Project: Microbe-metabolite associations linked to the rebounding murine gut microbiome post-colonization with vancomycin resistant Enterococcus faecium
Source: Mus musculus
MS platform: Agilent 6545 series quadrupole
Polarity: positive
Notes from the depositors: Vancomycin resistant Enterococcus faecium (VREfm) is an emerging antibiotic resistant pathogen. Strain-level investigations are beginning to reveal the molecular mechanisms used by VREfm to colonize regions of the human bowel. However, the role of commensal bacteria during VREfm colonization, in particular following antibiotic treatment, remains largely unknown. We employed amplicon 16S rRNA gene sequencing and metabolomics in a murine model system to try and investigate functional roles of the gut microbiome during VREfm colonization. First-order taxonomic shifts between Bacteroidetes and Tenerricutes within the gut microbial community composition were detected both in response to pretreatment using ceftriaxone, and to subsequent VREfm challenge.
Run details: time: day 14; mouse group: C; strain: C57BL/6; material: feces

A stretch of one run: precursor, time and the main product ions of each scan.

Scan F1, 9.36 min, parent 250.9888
- pico 110.0717 intens. 1
- pico 196.9659 intens. 2
- pico 223.9768 intens. 100
- pico 250.9874 intens. 58
